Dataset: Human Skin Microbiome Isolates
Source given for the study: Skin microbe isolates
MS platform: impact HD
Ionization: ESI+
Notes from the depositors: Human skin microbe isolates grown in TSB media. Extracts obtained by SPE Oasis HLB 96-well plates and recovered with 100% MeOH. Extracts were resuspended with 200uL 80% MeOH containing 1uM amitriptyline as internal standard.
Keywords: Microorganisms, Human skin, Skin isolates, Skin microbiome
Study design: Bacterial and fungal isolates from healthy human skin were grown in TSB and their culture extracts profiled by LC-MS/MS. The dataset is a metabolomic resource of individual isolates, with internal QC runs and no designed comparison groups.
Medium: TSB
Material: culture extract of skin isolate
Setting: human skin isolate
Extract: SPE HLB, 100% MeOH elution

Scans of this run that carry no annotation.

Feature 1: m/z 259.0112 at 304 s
m/e	Abund
112.9622	10
130.9748	100
148.9879	56
166.9570	9
167.0019	37
184.9662	8
186.9699	5
211.0352	8
229.0360	5

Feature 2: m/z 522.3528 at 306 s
m/e	Abund
104.0776	17
124.9728	4
130.9759	14
148.9885	7
184.0529	100
185.0592	4
504.3366	6
522.3519	8

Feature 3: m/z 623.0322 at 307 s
m/e	Abund
287.9365	4
289.9318	6
290.9160	5
291.9254	4
331.9431	12
351.9514	8
373.9547	4
393.9633	23
395.9594	4
413.9711	12
415.9677	13
455.9818	18
457.9778	5
475.9897	23
477.9862	41
478.9818	4
540.0045	100
541.0050	9
558.0154	36
623.0320	97

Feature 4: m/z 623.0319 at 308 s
m/e	Abund
289.9307	8
290.9144	5
291.9256	5
329.9492	5
331.9436	13
333.9385	4
351.9513	10
353.9460	4
373.9563	4
393.9628	24
395.9567	4
413.9690	14
415.9662	14
455.9834	22
457.9798	6
475.9896	22
477.9864	39
478.9819	4
540.0045	100
541.0076	10
558.0137	34
623.0312	97

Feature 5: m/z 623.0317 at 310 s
m/e	Abund
287.9347	4
289.9305	7
290.9147	5
291.9258	4
331.9432	12
333.9418	4
351.9511	8
353.9464	4
393.9650	24
395.9603	4
413.9704	15
415.9660	12
455.9826	20
457.9796	5
475.9899	22
477.9849	41
540.0037	100
541.0089	10
558.0143	30
623.0317	99

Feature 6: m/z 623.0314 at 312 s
m/e	Abund
269.9233	4
287.9355	5
289.9318	6
290.9146	5
311.9363	4
331.9431	14
351.9512	9
352.9347	4
353.9456	5
393.9630	22
395.9597	4
413.9700	16
415.9664	14
455.9823	20
457.9767	6
475.9893	22
477.9852	40
478.9828	5
540.0037	100
541.0063	9
558.0142	35
623.0316	88

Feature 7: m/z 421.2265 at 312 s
m/e	Abund
98.9451	5
100.9610	8
112.9647	8
130.9747	37
146.9578	55
148.9891	34
150.9867	6
164.9731	12
166.9993	16
203.0245	17
211.1244	5
221.0357	37
321.1327	55
322.1397	13
351.9519	8
393.9639	7
419.1758	53
421.2263	100

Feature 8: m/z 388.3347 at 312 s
m/e	Abund
70.0307	5
88.0433	10
114.0618	11
130.9751	6
132.0760	50
148.9865	9
150.0909	8
283.2502	100
284.2547	12
388.3340	15

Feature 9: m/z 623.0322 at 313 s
m/e	Abund
125.9643	5
287.9351	4
289.9299	7
290.9143	5
291.9266	4
309.9408	5
331.9426	14
351.9496	11
353.9472	5
373.9558	5
393.9626	25
413.9702	17
415.9655	16
455.9824	21
457.9807	8
475.9895	25
477.9851	37
478.9825	5
540.0034	100
541.0052	9
558.0145	36
623.0320	91

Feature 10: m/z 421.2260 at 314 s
m/e	Abund
112.9645	16
130.9754	82
146.9566	49
148.9887	42
167.0023	17
185.0129	9
203.0235	11
211.1246	7
221.0390	31
321.1335	77
322.1372	16
331.9440	11
419.1764	34
421.2245	100

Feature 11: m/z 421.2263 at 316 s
m/e	Abund
98.9456	23
112.9608	14
130.9755	100
148.9880	71
166.9995	26
187.0067	15
251.0868	11
289.9308	11
321.1347	11
393.9665	13
395.9638	11
421.2212	16

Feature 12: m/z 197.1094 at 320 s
m/e	Abund
70.0301	36
72.0472	10
92.9892	7
98.0293	57
100.0472	7
124.0855	37
125.0443	6
130.9752	6
141.1144	16
153.0423	7
154.0500	100
155.0535	6
169.1112	26
197.1088	42

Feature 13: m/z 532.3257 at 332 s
m/e	Abund
102.0604	7
115.0592	4
148.9859	4
311.2840	100
312.2875	24
408.3369	7
438.1907	4
532.3240	19

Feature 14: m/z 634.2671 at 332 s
m/e	Abund
142.9125	3
204.0122	17
311.2826	100
312.2849	22
313.2899	4
368.3460	17
369.3553	9
510.2811	42
511.2818	10
512.2822	5
634.2683	30

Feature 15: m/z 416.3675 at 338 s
m/e	Abund
70.0295	4
88.0429	8
111.0879	3
114.0626	12
132.0756	91
133.0787	5
134.0784	2
148.9889	2
150.0892	9
284.2529	2
311.2834	100
312.2857	34
416.3663	29

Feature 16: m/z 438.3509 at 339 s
m/e	Abund
129.0728	5
132.0756	77
133.0800	4
229.1420	4
395.1574	41
396.1561	5
436.2159	7
438.3495	100

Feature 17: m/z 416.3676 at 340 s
m/e	Abund
70.0315	4
88.0446	3
114.0632	9
132.0763	59
133.0817	7
150.0883	6
297.2654	3
311.2834	100
312.2863	31
313.2927	5
416.3676	20

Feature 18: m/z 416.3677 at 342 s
m/e	Abund
70.0308	5
114.0607	10
132.0758	66
133.0787	5
150.0889	4
165.0311	2
311.2830	100
312.2881	24
416.3650	23

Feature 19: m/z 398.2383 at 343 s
m/e	Abund
397.1753	7
398.2377	100

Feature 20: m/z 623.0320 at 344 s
m/e	Abund
269.9247	4
289.9308	7
290.9136	4
291.9262	4
329.9477	4
331.9433	14
351.9510	10
353.9478	5
373.9562	5
393.9637	22
395.9610	5
413.9704	13
415.9660	16
455.9816	22
457.9794	6
475.9898	20
477.9854	37
540.0042	100
541.0065	11
558.0159	33
623.0318	91

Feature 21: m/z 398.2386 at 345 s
m/e	Abund
197.1109	7
398.2378	100

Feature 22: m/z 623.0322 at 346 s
m/e	Abund
125.9651	4
269.9224	4
289.9310	7
290.9148	5
311.9371	4
329.9491	5
331.9437	14
351.9493	9
353.9475	5
393.9638	29
395.9590	4
413.9721	15
415.9650	17
455.9824	22
457.9795	7
475.9904	24
477.9853	41
478.9805	5
540.0039	100
541.0057	10
558.0151	32
623.0322	98

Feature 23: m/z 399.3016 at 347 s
m/e	Abund
340.3524	5
397.1810	8
399.2999	100

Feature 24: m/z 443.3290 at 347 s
m/e	Abund
115.0079	2
405.2022	2
440.2509	2
443.3292	100

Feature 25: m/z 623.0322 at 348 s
m/e	Abund
125.9653	4
269.9240	5
287.9349	4
289.9299	6
290.9145	4
311.9370	5
329.9477	4
331.9431	13
333.9440	4
351.9499	9
373.9549	4
393.9640	26
413.9710	15
415.9657	14
455.9825	19
457.9778	6
475.9887	23
477.9852	39
540.0038	100
541.0057	8
558.0136	32
623.0320	96

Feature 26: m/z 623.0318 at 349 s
m/e	Abund
125.9654	6
269.9238	5
287.9349	5
289.9309	8
290.9144	5
291.9270	5
331.9443	13
333.9407	4
351.9517	9
373.9565	4
393.9635	22
395.9610	5
413.9704	15
415.9660	14
455.9822	20
457.9777	6
475.9896	24
477.9855	34
540.0038	100
541.0058	9
558.0150	33
623.0311	83

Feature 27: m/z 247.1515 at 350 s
m/e	Abund
80.9177	5
98.0287	9
120.0525	21
124.0601	100
148.0625	33
154.0513	14
165.0918	22
217.1099	5

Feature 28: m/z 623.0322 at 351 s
m/e	Abund
125.9650	4
269.9232	4
289.9306	7
291.9262	4
329.9478	5
331.9432	12
333.9404	4
351.9501	10
373.9574	5
393.9639	25
395.9595	5
413.9697	15
415.9684	15
455.9828	19
457.9780	6
475.9904	23
477.9850	41
478.9853	5
540.0037	97
541.0078	9
558.0142	32
623.0327	100

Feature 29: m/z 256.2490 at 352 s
m/e	Abund
88.0444	14
97.0705	1
100.0456	2
102.0611	8
111.0507	2
116.0783	5
121.0752	1
130.0976	2
172.1458	1
186.1663	1
256.2487	100

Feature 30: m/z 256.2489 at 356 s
m/e	Abund
80.9156	3
83.0533	2
88.0444	12
102.0618	15
116.0794	6
130.1010	3
148.9904	2
256.2485	100

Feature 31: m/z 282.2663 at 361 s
m/e	Abund
69.0350	53
79.0208	26
81.0370	55
83.0530	100
93.0385	56
95.0546	67
97.0345	51
97.0704	75
100.0451	52
107.0567	52
109.0717	31
111.0522	44
114.0633	40
121.0735	52
125.0696	29
128.0809	29
135.0909	97
139.0859	29
149.1086	47
240.2526	37
247.2257	23
282.2657	41

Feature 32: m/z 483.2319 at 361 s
m/e	Abund
142.9140	100
144.9075	7
160.9249	8
341.2931	6
483.2333	86

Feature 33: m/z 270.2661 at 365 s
m/e	Abund
88.0424	12
102.0611	10
116.0773	5
214.1970	7
270.2649	100

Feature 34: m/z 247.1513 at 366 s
m/e	Abund
70.0292	5
98.0316	5
103.0234	5
107.0295	7
120.0533	12
124.0599	100
125.0611	4
148.0628	24
154.0493	15
185.1095	3

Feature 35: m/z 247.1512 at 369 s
m/e	Abund
83.0268	8
98.0307	17
120.0530	15
124.0601	100
137.0441	5
148.0602	16
153.0416	6
154.0501	20
165.0904	8
189.0937	5

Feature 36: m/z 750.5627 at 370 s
m/e	Abund
577.5126	6
750.5637	100

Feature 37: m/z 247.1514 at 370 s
m/e	Abund
83.0280	4
98.0297	8
107.0301	7
120.0528	16
124.0603	100
125.0475	4
125.0620	8
148.0623	20
149.0661	7
154.0506	18
156.0608	3
165.0918	6
172.0884	6

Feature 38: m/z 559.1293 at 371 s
m/e	Abund
357.0582	3
559.1273	100

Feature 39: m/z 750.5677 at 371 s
m/e	Abund
265.2411	3
437.1849	3
577.5168	3
750.5633	100

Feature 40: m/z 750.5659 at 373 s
m/e	Abund
577.5145	6
579.5256	9
580.5327	4
748.5023	4
750.5649	100

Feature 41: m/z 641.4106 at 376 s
m/e	Abund
85.0691	5
255.2179	15
256.2191	8
283.2502	100
284.2565	17
311.2838	34
312.2900	5
639.3903	9
641.4086	58

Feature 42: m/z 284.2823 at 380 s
m/e	Abund
69.0338	2
74.0269	2
79.0221	2
88.0443	8
93.0406	2
102.0605	11
116.0780	2
130.0988	2
134.0703	3
144.1160	3
284.2820	100

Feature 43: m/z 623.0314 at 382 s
m/e	Abund
269.9232	4
287.9360	5
289.9298	6
290.9132	5
331.9439	13
333.9392	4
351.9504	9
353.9466	4
393.9637	20
395.9589	4
413.9727	14
415.9659	12
455.9826	19
457.9806	5
475.9899	20
477.9862	35
540.0037	100
541.0054	9
558.0145	34
623.0311	88

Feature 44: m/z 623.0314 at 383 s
m/e	Abund
125.9651	5
269.9226	5
287.9348	4
289.9311	7
311.9359	4
331.9427	12
333.9404	4
351.9506	9
353.9452	5
373.9547	4
393.9647	21
413.9706	13
415.9662	15
455.9828	17
457.9786	6
475.9897	19
477.9857	34
478.9836	4
540.0040	100
541.0084	10
558.0134	33
623.0315	93

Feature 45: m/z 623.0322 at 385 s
m/e	Abund
125.9653	4
269.9246	6
289.9317	6
290.9135	4
291.9261	4
329.9483	4
331.9430	13
351.9504	9
353.9455	4
373.9572	5
393.9643	23
395.9597	4
413.9708	15
415.9677	16
455.9831	20
457.9796	7
475.9903	22
477.9855	39
540.0037	100
541.0080	11
558.0158	33
623.0318	96

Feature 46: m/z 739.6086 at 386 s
m/e	Abund
381.2892	100
382.2921	21
383.2975	3
385.2252	11
565.5228	14
566.5250	4
644.0111	7
645.0132	4

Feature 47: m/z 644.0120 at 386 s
m/e	Abund
255.2164	35
256.2229	8
283.2498	100
284.2542	36
311.2848	39
312.2838	13
381.2915	6
640.5819	17
641.4092	13
641.5897	14
642.4124	8
644.0097	5

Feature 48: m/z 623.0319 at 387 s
m/e	Abund
289.9291	5
291.9272	4
329.9495	4
331.9422	12
333.9391	4
351.9499	8
373.9559	5
393.9634	20
413.9697	13
415.9667	14
455.9829	18
457.9781	7
475.9904	20
477.9856	39
540.0033	100
541.0068	10
558.0146	36
623.0318	99

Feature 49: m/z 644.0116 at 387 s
m/e	Abund
255.2171	21
256.2198	7
283.2501	100
284.2544	14
285.2561	4
311.2833	30
312.2853	7
640.5833	14
641.4078	15
641.5889	7
642.4194	8
644.0114	10

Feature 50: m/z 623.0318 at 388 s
m/e	Abund
289.9288	6
291.9254	4
331.9444	10
333.9397	4
351.9510	10
353.9466	5
373.9550	5
393.9635	25
395.9572	5
413.9715	12
415.9657	14
455.9824	18
457.9782	6
475.9895	21
477.9850	38
540.0037	100
541.0056	9
558.0147	34
623.0316	100

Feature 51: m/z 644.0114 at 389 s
m/e	Abund
255.2164	32
283.2503	100
284.2548	36
311.2826	36
312.2904	13
313.2906	5
640.5914	10
641.4095	13
641.5911	9
642.4289	5
644.0080	17

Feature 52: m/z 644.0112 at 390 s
m/e	Abund
255.2170	27
283.2491	100
284.2540	27
311.2809	27
312.2886	15
640.5850	14
641.5905	19
644.0135	9

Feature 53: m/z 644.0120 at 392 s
m/e	Abund
255.2174	37
256.2182	5
283.2513	100
284.2543	26
311.2775	24
312.2869	15
640.5917	13
641.5940	16
644.0114	10

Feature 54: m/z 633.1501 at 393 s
m/e	Abund
223.0506	2
285.9969	1
299.0535	1
301.0479	2
311.2790	2
355.0558	3
356.0691	2
357.0611	5
358.0636	1
431.0833	1
631.4236	2
633.1479	100

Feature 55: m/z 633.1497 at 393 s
m/e	Abund
169.0308	1
223.0418	1
224.0502	1
225.0434	1
226.0278	1
285.9949	1
286.9984	2
299.0514	3
300.0527	1
301.0461	1
302.0418	1
355.0602	2
356.0595	2
357.0622	4
358.0625	1
359.0659	1
361.0152	1
373.0917	1
633.1501	100

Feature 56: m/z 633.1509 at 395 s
m/e	Abund
149.0227	1
223.0473	3
224.0456	2
225.0262	3
281.0335	1
285.0000	2
286.9989	2
299.0565	2
301.0474	2
302.0490	1
305.0097	2
355.0645	2
356.0638	2
357.0591	6
358.0553	2
359.0176	1
361.0171	2
431.0839	1
631.4942	1
633.1504	100

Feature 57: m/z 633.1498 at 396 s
m/e	Abund
223.0450	2
225.0417	2
242.8317	1
284.9942	2
286.9948	2
298.0690	1
299.0506	4
301.0517	2
334.2229	2
355.0604	4
356.0595	4
357.0578	5
358.0498	2
633.1503	100

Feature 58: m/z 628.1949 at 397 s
m/e	Abund
153.1048	12
165.0307	13
223.0474	74
224.0453	18
225.0306	24
269.2341	20
281.0342	16
283.2495	18
284.9962	39
299.0499	61
300.0473	30
301.0517	14
311.2874	13
355.0586	100
356.0619	42
359.0203	25
373.0739	11
624.0318	13
625.0388	47
625.2686	20
626.0387	15
626.5697	16

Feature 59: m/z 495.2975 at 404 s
m/e	Abund
453.3333	3
495.2953	100

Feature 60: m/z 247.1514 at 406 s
m/e	Abund
98.0305	4
103.0245	4
107.0304	8
120.0527	8
124.0601	100
125.0622	9
148.0626	29
154.0514	9
165.0923	13
172.0910	3

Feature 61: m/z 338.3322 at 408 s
m/e	Abund
69.0351	38
81.0366	41
83.0533	100
86.0279	33
93.0390	46
95.0548	68
97.0346	45
97.0702	71
100.0452	53
107.0564	55
109.0719	40
111.0520	39
111.0879	31
114.0638	35
121.0736	73
125.0695	42
128.0806	36
135.0911	75
149.1085	49
163.1256	28
303.2930	42
338.3329	51

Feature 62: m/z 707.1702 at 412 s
m/e	Abund
223.0454	2
225.0241	2
284.9913	2
286.9967	2
299.0465	3
301.0558	2
311.2806	2
355.0608	4
356.0616	2
357.0591	2
358.0672	2
359.0197	1
360.0185	2
361.0195	2
430.0816	2
495.2636	1
551.3226	2
607.3855	4
707.1699	100

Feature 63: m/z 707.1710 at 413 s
m/e	Abund
223.0456	2
225.0440	1
281.0368	1
287.0009	1
299.0501	2
301.0486	1
355.0654	2
356.0587	2
357.0572	3
359.0218	1
360.0303	1
361.0183	1
373.0875	2
431.0872	2
495.2615	1
537.4987	1
607.3945	1
663.4510	2
705.3654	1
707.1717	100
